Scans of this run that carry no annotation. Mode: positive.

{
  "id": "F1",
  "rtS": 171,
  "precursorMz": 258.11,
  "mz": [56.9663, 60.0824, 69.0352, 72.8753, 86.0982, 98.9772, 98.9863, 104.1088, 105.1120, 125.0014, 145.0101, 184.0770, 210.2225, 258.1131],
  "height": [2, 10, 2, 1, 17, 2, 2, 100, 2, 15, 1, 5, 1, 22]
}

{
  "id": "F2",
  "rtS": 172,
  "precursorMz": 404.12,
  "mz": [56.9663, 63.0482, 69.0351, 89.9747, 97.0300, 98.9773, 129.0202, 129.1056, 139.0046, 149.0469, 150.0467, 151.0260, 151.0441, 152.0265, 153.0235, 158.9991, 167.0580, 169.0368, 241.8168, 329.0831, 336.1325, 344.1089, 360.2400, 361.2440, 362.2425, 372.1027],
  "height": [14, 3, 9, 4, 7, 24, 14, 4, 4, 100, 28, 39, 7, 8, 5, 4, 10, 5, 4, 8, 5, 7, 31, 32, 20, 25]
}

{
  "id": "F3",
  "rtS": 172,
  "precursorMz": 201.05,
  "mz": [55.0557, 56.9665, 57.0715, 61.0302, 67.0559, 69.0352, 69.0716, 70.0749, 72.8808, 73.0000, 73.0304, 76.0706, 83.0507, 85.0300, 88.0776, 98.9772, 99.0460, 100.0774, 102.0932, 108.0464, 114.9495, 129.0571, 132.9603, 147.0673],
  "height": [13, 14, 13, 7, 13, 100, 8, 8, 9, 10, 8, 7, 19, 14, 17, 31, 10, 7, 10, 20, 10, 12, 18, 16]
}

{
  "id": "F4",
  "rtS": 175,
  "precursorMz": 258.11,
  "mz": [56.9662, 60.0821, 61.0298, 72.8795, 76.0409, 86.0980, 97.9014, 98.9772, 100.0043, 104.1087, 105.1118, 113.8794, 120.0367, 125.0014, 184.0760, 258.1118],
  "height": [3, 10, 2, 2, 2, 27, 2, 9, 2, 100, 2, 2, 2, 23, 8, 16]
}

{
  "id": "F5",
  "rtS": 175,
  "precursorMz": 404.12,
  "mz": [56.9664, 69.0351, 72.8804, 74.0980, 80.9374, 85.0300, 97.0300, 98.9771, 103.9572, 113.8774, 113.8956, 129.0198, 149.0470, 150.0469, 151.0262, 151.0430, 152.0259, 153.0231, 167.0587, 168.0590, 169.0373, 309.3432, 313.3413, 329.0831, 360.2411, 361.2430, 362.2453, 372.0995],
  "height": [5, 7, 4, 3, 3, 3, 5, 4, 3, 5, 3, 4, 100, 25, 44, 22, 8, 4, 10, 5, 7, 4, 4, 6, 38, 40, 6, 26]
}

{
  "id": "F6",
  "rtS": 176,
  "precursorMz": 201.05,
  "mz": [55.0556, 56.9661, 57.0712, 58.8983, 69.0351, 69.0715, 72.8798, 83.0506, 85.0301, 88.0773, 98.9772, 101.0607, 102.0931, 104.1093, 108.0463, 111.0456, 114.9496, 132.9595, 147.0672],
  "height": [10, 17, 16, 9, 100, 14, 11, 19, 11, 51, 16, 10, 14, 10, 25, 12, 15, 11, 12]
}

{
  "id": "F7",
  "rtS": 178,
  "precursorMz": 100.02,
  "mz": [53.0402, 55.0193, 55.0558, 56.9663, 57.0350, 58.0304, 58.0667, 59.0506, 62.0874, 69.0351, 71.0508, 71.8836, 72.8798, 79.0559, 81.0715, 83.0509, 83.0872, 86.9099, 89.9749],
  "height": [11, 6, 100, 30, 5, 6, 22, 23, 4, 76, 22, 5, 7, 12, 57, 30, 69, 5, 6]
}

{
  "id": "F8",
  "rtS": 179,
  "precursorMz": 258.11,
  "mz": [56.9664, 57.0710, 60.0825, 61.0300, 69.0351, 71.0744, 72.8774, 76.0410, 81.0120, 84.9616, 86.0982, 89.9735, 98.9772, 104.1089, 105.1123, 124.9593, 125.0019, 126.9563, 145.0097, 184.0764, 247.7897, 258.1139],
  "height": [2, 1, 10, 5, 2, 1, 1, 4, 1, 2, 17, 1, 5, 100, 2, 1, 22, 1, 4, 7, 1, 16]
}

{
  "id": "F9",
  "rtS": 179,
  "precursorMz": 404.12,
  "mz": [56.9664, 69.0351, 72.8765, 80.9111, 82.9913, 85.0296, 88.9927, 97.0302, 98.9770, 108.9602, 138.0208, 142.9250, 149.0469, 149.1134, 150.0467, 151.0259, 151.0437, 152.0267, 167.0579, 169.0374, 175.0600, 203.8986, 250.2658, 344.1054, 360.2418, 361.2429, 362.2417, 372.1015],
  "height": [9, 9, 3, 4, 4, 4, 4, 18, 20, 4, 4, 4, 100, 4, 31, 52, 13, 8, 15, 7, 4, 4, 4, 5, 33, 42, 10, 9]
}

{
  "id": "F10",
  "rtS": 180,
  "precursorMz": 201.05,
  "mz": [55.0557, 56.9438, 56.9663, 57.0351, 57.0714, 67.0558, 69.0351, 69.0714, 70.0748, 71.0507, 72.8790, 74.0616, 75.0276, 81.0711, 83.0510, 85.0300, 88.0775, 88.9389, 95.0874, 96.9395, 98.9773, 98.9867, 99.0461, 108.0464, 111.0456, 114.9500, 116.1085, 129.0565, 132.9602, 159.9491, 167.1090, 184.8588, 190.9980],
  "height": [9, 6, 36, 9, 19, 17, 100, 16, 8, 9, 9, 13, 11, 13, 18, 13, 47, 6, 11, 10, 50, 11, 10, 38, 10, 33, 7, 10, 43, 8, 8, 9, 12]
}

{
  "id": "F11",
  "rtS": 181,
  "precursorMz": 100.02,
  "mz": [53.0400, 55.0558, 56.9662, 69.0350, 71.0506, 72.8787, 79.0557, 81.0715, 83.0506, 83.0872, 89.9753],
  "height": [9, 100, 11, 51, 14, 7, 9, 34, 35, 49, 9]
}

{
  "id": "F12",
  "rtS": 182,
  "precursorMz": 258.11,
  "mz": [51.9075, 56.9663, 57.0713, 60.0824, 61.0299, 65.9402, 67.0560, 69.0353, 69.0715, 74.0983, 75.0277, 76.0409, 84.9612, 85.0302, 86.0981, 89.9749, 95.0875, 98.9772, 98.9856, 104.1087, 120.9135, 124.9595, 124.9764, 125.0016, 126.9565, 143.0215, 145.0095, 159.1234, 175.9085, 182.9656, 184.0763, 189.0006, 208.9444, 210.9424, 217.0768, 258.1129],
  "height": [1, 6, 2, 11, 8, 1, 2, 4, 1, 1, 5, 11, 9, 1, 23, 1, 2, 8, 1, 100, 1, 3, 1, 19, 5, 2, 8, 1, 1, 2, 7, 1, 4, 3, 2, 22]
}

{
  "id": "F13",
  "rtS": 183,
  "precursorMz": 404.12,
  "mz": [56.9663, 80.8849, 84.9612, 95.0152, 97.0301, 98.9773, 149.0467, 150.0464, 151.0260, 151.0441, 152.0259, 153.0230, 165.0827, 167.0573, 168.0578, 169.0374, 300.2406, 344.1078, 360.2433, 361.2436, 362.2413, 372.1003],
  "height": [6, 4, 4, 3, 14, 5, 100, 30, 81, 19, 18, 13, 4, 17, 5, 17, 4, 4, 19, 31, 6, 15]
}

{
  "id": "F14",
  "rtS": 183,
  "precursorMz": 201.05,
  "mz": [55.0556, 56.9438, 56.9663, 57.0350, 57.0713, 67.0557, 69.0350, 69.0715, 72.9388, 74.0616, 81.0283, 81.0716, 83.0509, 83.0872, 85.0302, 88.0774, 95.0872, 96.9394, 98.9771, 102.0931, 108.0462, 109.1030, 111.0454, 114.9496, 132.9603, 137.9665, 159.9479, 175.0351],
  "height": [16, 10, 54, 14, 29, 15, 84, 52, 14, 17, 14, 25, 19, 15, 19, 100, 25, 23, 83, 30, 29, 18, 11, 56, 62, 26, 23, 15]
}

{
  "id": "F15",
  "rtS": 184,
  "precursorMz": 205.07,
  "mz": [56.9663, 57.0714, 65.0787, 69.0351, 85.0301, 89.9767, 97.0301, 98.9772, 110.9772, 121.0299, 149.0253, 155.0382, 170.9989, 194.1299, 205.0703],
  "height": [34, 24, 5, 12, 27, 7, 10, 26, 11, 19, 100, 5, 7, 6, 74]
}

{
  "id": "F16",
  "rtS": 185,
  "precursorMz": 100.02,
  "mz": [54.9759, 55.0558, 56.9663, 58.0667, 59.0506, 69.0350, 79.0560, 81.0714, 83.0508, 83.0871],
  "height": [10, 100, 28, 16, 19, 63, 15, 59, 27, 72]
}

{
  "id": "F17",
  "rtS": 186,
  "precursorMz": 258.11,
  "mz": [56.9663, 57.0712, 59.0508, 60.0823, 61.0299, 69.0351, 71.0869, 72.8801, 75.9887, 76.0410, 81.0725, 84.9615, 86.0982, 97.0301, 98.9771, 104.1088, 124.9592, 125.0018, 126.0917, 126.9564, 140.9541, 145.0097, 184.0762, 208.9448, 210.9417, 217.0767, 239.0181, 258.1129],
  "height": [11, 2, 2, 11, 11, 8, 1, 2, 2, 4, 2, 20, 17, 3, 11, 100, 4, 23, 2, 3, 2, 8, 4, 4, 3, 7, 3, 23]
}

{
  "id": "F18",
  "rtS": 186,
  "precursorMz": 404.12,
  "mz": [57.0487, 57.0714, 73.0485, 75.0276, 84.9616, 92.0489, 97.0304, 98.9772, 149.0469, 150.0464, 151.0263, 151.0434, 152.0265, 153.0233, 167.0578, 169.0374, 170.0372, 193.1719, 198.2220, 295.0028, 360.2413, 361.2434, 362.2431, 372.1016],
  "height": [1, 2, 2, 4, 4, 2, 3, 11, 100, 25, 67, 14, 14, 9, 12, 9, 3, 2, 2, 2, 32, 36, 13, 14]
}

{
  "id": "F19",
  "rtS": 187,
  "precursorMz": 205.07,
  "mz": [56.9663, 57.0715, 69.0351, 72.8800, 85.0302, 98.9769, 113.8779, 149.0251, 205.0702],
  "height": [16, 16, 9, 8, 13, 11, 9, 100, 32]
}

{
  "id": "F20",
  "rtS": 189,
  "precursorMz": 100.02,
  "mz": [53.0400, 55.0559, 56.9665, 57.0351, 58.0303, 58.0666, 59.0506, 69.0352, 70.0386, 71.0508, 72.8783, 79.0559, 81.0716, 82.0747, 83.0509, 83.0873, 89.9763],
  "height": [14, 100, 24, 5, 3, 20, 22, 65, 4, 19, 3, 20, 48, 5, 47, 66, 3]
}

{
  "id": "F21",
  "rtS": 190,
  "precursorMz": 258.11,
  "mz": [56.9663, 57.0714, 59.0142, 60.0823, 61.0300, 75.0277, 76.0413, 80.9697, 80.9786, 84.9616, 85.0298, 86.0981, 88.8620, 89.9748, 98.9772, 104.1088, 113.8721, 124.9594, 125.0019, 126.9564, 145.0103, 177.9127, 203.9928, 231.2221, 258.1136],
  "height": [15, 4, 4, 4, 9, 6, 9, 4, 5, 46, 3, 22, 3, 4, 21, 100, 5, 5, 17, 4, 6, 4, 3, 5, 16]
}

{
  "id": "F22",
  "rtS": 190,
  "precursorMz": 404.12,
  "mz": [57.0711, 69.0351, 72.8807, 75.0278, 84.9612, 89.9762, 97.0297, 98.9769, 113.8753, 120.0466, 135.1191, 149.0467, 150.0475, 151.0258, 151.0439, 152.0262, 153.0234, 166.2126, 167.0577, 169.0371, 199.2360, 216.8835, 235.9406, 272.7046, 329.0804, 345.1227, 350.7601, 360.2397, 361.2424, 362.2387, 372.0999],
  "height": [2, 3, 3, 3, 4, 3, 7, 4, 3, 2, 3, 100, 17, 33, 15, 13, 6, 3, 6, 5, 3, 3, 3, 3, 3, 3, 3, 23, 29, 11, 6]
}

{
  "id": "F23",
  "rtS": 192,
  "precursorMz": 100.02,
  "mz": [51.9402, 55.0559, 58.0665, 69.0352, 72.8795, 81.0716, 83.0509, 83.0872],
  "height": [9, 100, 13, 60, 12, 50, 63, 83]
}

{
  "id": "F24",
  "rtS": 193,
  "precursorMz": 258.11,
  "mz": [56.9661, 57.0713, 60.0823, 61.0300, 67.0560, 69.0352, 69.0716, 72.8819, 72.9387, 75.0278, 76.0409, 79.1030, 80.9560, 84.9613, 86.0981, 89.9765, 98.9775, 98.9860, 103.9893, 104.1086, 124.9591, 125.0016, 136.9330, 145.0099, 154.9438, 170.9156, 184.0766, 187.8431, 217.0781, 248.0877, 258.1136],
  "height": [13, 8, 8, 7, 3, 5, 3, 3, 3, 15, 20, 3, 3, 33, 20, 3, 11, 7, 3, 100, 4, 17, 14, 7, 7, 4, 5, 3, 4, 3, 21]
}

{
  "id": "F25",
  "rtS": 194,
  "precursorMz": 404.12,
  "mz": [57.0714, 61.9822, 75.0282, 89.9773, 97.0302, 98.9768, 103.8984, 113.8792, 149.0468, 150.0476, 151.0260, 151.0445, 152.0264, 153.0236, 167.0582, 192.9890, 304.9795, 360.2428, 361.2420, 362.2411, 372.1018],
  "height": [5, 5, 5, 4, 19, 6, 5, 7, 100, 31, 58, 19, 7, 5, 12, 5, 7, 30, 50, 22, 21]
}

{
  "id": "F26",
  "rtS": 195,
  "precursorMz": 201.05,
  "mz": [53.0622, 55.0557, 56.9663, 57.0713, 62.9661, 67.0560, 69.0349, 69.0714, 72.8812, 74.0615, 77.0824, 79.0557, 80.0516, 83.0509, 84.9614, 88.0774, 95.0873, 96.9396, 102.0933, 108.0462, 114.9498, 136.9328, 154.9434, 159.9471, 172.9552],
  "height": [7, 12, 17, 17, 6, 12, 44, 14, 10, 12, 7, 7, 8, 9, 10, 19, 8, 10, 15, 20, 30, 100, 96, 10, 20]
}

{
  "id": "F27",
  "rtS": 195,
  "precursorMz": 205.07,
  "mz": [56.9662, 57.0715, 85.0301, 136.9329, 149.0256, 154.9439, 191.9159, 205.0718],
  "height": [5, 11, 10, 47, 100, 42, 6, 31]
}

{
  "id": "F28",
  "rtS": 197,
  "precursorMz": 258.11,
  "mz": [56.9663, 57.0714, 60.0532, 60.0825, 61.0300, 67.0560, 72.8804, 75.0279, 76.0411, 80.9612, 81.0631, 84.9614, 86.0984, 98.9770, 98.9861, 100.0877, 104.1088, 113.8738, 125.0020, 136.9323, 148.9752, 154.9442, 170.9160, 172.9545, 178.9119, 184.0767, 211.9203, 213.0302],
  "height": [7, 7, 2, 3, 4, 4, 3, 14, 16, 3, 3, 29, 13, 5, 4, 4, 100, 3, 14, 22, 3, 19, 6, 4, 3, 4, 5, 3]
}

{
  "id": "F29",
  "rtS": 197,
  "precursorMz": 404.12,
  "mz": [72.8816, 89.9733, 97.0302, 149.0470, 150.0474, 151.0265, 151.0441, 152.0278, 153.0231, 169.0366, 240.2832, 360.2441, 361.2440, 372.1027],
  "height": [6, 4, 8, 100, 31, 59, 11, 10, 6, 7, 7, 34, 39, 21]
}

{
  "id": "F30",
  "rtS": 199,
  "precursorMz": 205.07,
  "mz": [55.0575, 56.9661, 57.0713, 69.0347, 72.8798, 72.8838, 84.9611, 85.0302, 87.0460, 121.0300, 136.9330, 149.0254, 154.9436, 178.8657, 185.8797, 205.0711],
  "height": [3, 4, 21, 4, 4, 4, 4, 8, 4, 6, 75, 100, 44, 5, 4, 30]
}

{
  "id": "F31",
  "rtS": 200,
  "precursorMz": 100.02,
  "mz": [55.0556, 59.0507, 69.0351, 79.0558, 81.0717, 83.0507, 83.0872, 95.0616],
  "height": [100, 14, 31, 25, 16, 29, 72, 15]
}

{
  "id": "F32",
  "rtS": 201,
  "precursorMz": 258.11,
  "mz": [56.9663, 57.0714, 59.0507, 60.0821, 61.0297, 62.9590, 67.0555, 72.8812, 75.0276, 76.0410, 84.9614, 85.0306, 86.0980, 98.9770, 98.9858, 104.1087, 113.8783, 125.0016, 136.9330, 145.0097, 154.9436, 166.9218, 170.9159, 172.9539, 179.0037, 184.0761, 217.0776, 220.8841, 238.9307, 258.1130],
  "height": [8, 5, 3, 7, 4, 3, 4, 4, 8, 26, 31, 4, 8, 6, 14, 100, 4, 21, 15, 4, 15, 4, 9, 5, 5, 6, 6, 4, 6, 18]
}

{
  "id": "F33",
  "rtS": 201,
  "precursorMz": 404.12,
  "mz": [73.0485, 97.0302, 149.0469, 150.0463, 151.0261, 151.0442, 152.0265, 153.0232, 156.0464, 167.0581, 329.0813, 353.0938, 360.2423, 361.2443, 362.2435, 372.1019],
  "height": [4, 9, 100, 31, 54, 16, 16, 7, 4, 6, 6, 5, 36, 27, 7, 15]
}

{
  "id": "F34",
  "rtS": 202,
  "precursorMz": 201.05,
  "mz": [57.0712, 68.0949, 69.0349, 69.0714, 74.0619, 81.0716, 82.0676, 83.0505, 84.9613, 88.0775, 98.9857, 136.9329, 137.9661, 154.9440, 172.9544],
  "height": [13, 6, 16, 11, 9, 13, 8, 9, 7, 12, 7, 100, 9, 79, 30]
}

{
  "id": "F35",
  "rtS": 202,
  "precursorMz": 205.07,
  "mz": [56.9662, 57.0714, 65.0401, 81.0348, 85.0298, 118.9225, 121.0305, 136.9328, 149.0252, 154.9435, 160.0616, 168.9597, 200.9702, 205.0714],
  "height": [7, 19, 6, 4, 7, 6, 20, 93, 100, 42, 5, 5, 5, 24]
}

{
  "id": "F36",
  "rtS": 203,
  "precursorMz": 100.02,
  "mz": [55.0558, 56.9663, 60.9773, 69.0351, 71.0507, 79.0558, 81.0715, 83.0507, 83.0873],
  "height": [100, 9, 10, 25, 22, 14, 66, 26, 62]
}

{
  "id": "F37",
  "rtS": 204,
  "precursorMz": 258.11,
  "mz": [55.9043, 56.9663, 57.0715, 58.9358, 60.0824, 61.0299, 67.0559, 72.8782, 72.8820, 75.0277, 75.8779, 76.0410, 84.9614, 86.0983, 89.9741, 95.0869, 98.9864, 104.1088, 125.0015, 136.9328, 154.9436, 170.9167, 184.0761, 206.9045, 211.9232, 217.0789, 238.9333, 240.9270, 253.2918, 258.1132],
  "height": [4, 8, 9, 4, 6, 4, 3, 4, 5, 5, 4, 27, 49, 11, 6, 6, 8, 100, 9, 17, 10, 10, 5, 6, 5, 7, 6, 5, 5, 22]
}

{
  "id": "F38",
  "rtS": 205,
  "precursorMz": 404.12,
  "mz": [56.9662, 61.0615, 74.0973, 94.0146, 97.0297, 113.8756, 141.1794, 149.0465, 150.0461, 151.0259, 151.0438, 152.0270, 153.0235, 168.0564, 169.0367, 318.9898, 360.2407, 361.2436, 362.2386, 372.0986, 381.9078],
  "height": [5, 3, 3, 4, 8, 6, 4, 100, 28, 52, 8, 8, 5, 4, 6, 5, 34, 24, 8, 13, 5]
}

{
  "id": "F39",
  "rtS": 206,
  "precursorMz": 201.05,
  "mz": [50.9830, 51.8992, 55.0558, 56.9586, 57.0712, 67.0638, 69.0351, 69.0715, 72.8801, 74.1059, 84.9617, 86.0666, 88.0775, 89.9741, 113.8708, 120.0568, 136.9330, 137.9665, 154.9439, 190.8445],
  "height": [12, 10, 21, 14, 23, 11, 18, 19, 15, 10, 19, 13, 23, 13, 13, 13, 100, 18, 90, 14]
}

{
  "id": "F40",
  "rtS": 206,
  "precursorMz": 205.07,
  "mz": [56.9663, 57.0714, 62.9873, 81.0104, 85.0299, 89.9765, 98.9767, 118.9224, 121.0298, 136.9328, 149.0253, 154.9439, 205.0706],
  "height": [7, 19, 3, 5, 5, 8, 5, 5, 6, 73, 100, 39, 11]
}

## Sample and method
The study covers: Bacteria, Fungi
Mass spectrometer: Q Exactive Plus
Study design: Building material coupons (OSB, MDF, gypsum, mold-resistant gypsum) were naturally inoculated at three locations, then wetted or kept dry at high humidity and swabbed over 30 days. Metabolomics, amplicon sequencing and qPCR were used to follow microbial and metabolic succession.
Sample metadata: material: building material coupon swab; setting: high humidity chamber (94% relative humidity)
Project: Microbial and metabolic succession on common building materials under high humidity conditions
